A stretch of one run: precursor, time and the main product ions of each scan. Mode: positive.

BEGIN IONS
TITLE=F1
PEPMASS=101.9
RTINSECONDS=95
81.4 80
90.2 100
99.1 10
END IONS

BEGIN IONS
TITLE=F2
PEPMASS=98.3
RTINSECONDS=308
89.3 100
98.4 98
END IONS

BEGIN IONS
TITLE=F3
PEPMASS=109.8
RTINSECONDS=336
89.3 82
97.7 12
98.4 100
END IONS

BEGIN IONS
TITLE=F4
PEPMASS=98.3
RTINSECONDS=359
88.8 16
89.4 74
98.2 100
END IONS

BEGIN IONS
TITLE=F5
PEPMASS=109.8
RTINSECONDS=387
88.7 8
89.3 78
97.7 14
98.4 100
END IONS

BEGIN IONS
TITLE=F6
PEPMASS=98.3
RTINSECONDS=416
89.3 100
98.4 95
END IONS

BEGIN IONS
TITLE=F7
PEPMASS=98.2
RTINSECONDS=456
88.8 16
89.4 82
98.2 100
END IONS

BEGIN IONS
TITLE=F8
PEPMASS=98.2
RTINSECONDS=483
88.8 19
89.4 70
98.2 100
END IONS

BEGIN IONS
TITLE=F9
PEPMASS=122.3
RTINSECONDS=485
78.9 2
80.8 4
101.8 100
105.0 4
110.1 11
110.7 15
END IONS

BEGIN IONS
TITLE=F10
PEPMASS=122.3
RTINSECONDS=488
78.9 6
80.9 8
101.0 6
101.9 100
105.0 5
110.2 15
110.9 15
END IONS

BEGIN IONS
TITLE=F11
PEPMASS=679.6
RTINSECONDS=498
209.1 5
210.2 2
226.2 2
326.4 2
336.3 5
435.5 18
436.5 6
452.5 4
453.5 5
562.5 3
569.7 2
643.7 3
661.6 100
662.7 29
END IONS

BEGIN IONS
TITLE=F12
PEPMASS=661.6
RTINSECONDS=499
209.2 9
210.1 7
309.4 6
326.4 23
327.4 3
336.3 25
337.3 19
417.5 4
418.5 4
434.8 5
435.5 23
436.4 42
437.4 3
452.5 71
453.6 15
534.8 3
535.7 4
544.5 5
550.6 3
561.5 9
562.5 56
563.5 7
617.8 3
643.6 100
644.7 18
END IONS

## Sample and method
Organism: Celastrus orbiculatus
MS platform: Thermo LTQ
Study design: Fractions and isolated compounds from Celastrus orbiculatus were analysed by mass spectrometry, focusing on dihydroagarofuran sesquiterpenoids. No comparison between experimental groups is defined.
Project: 20200424 Celastrace orbiculatus CBNU
Tags: Dihydroagarofuran
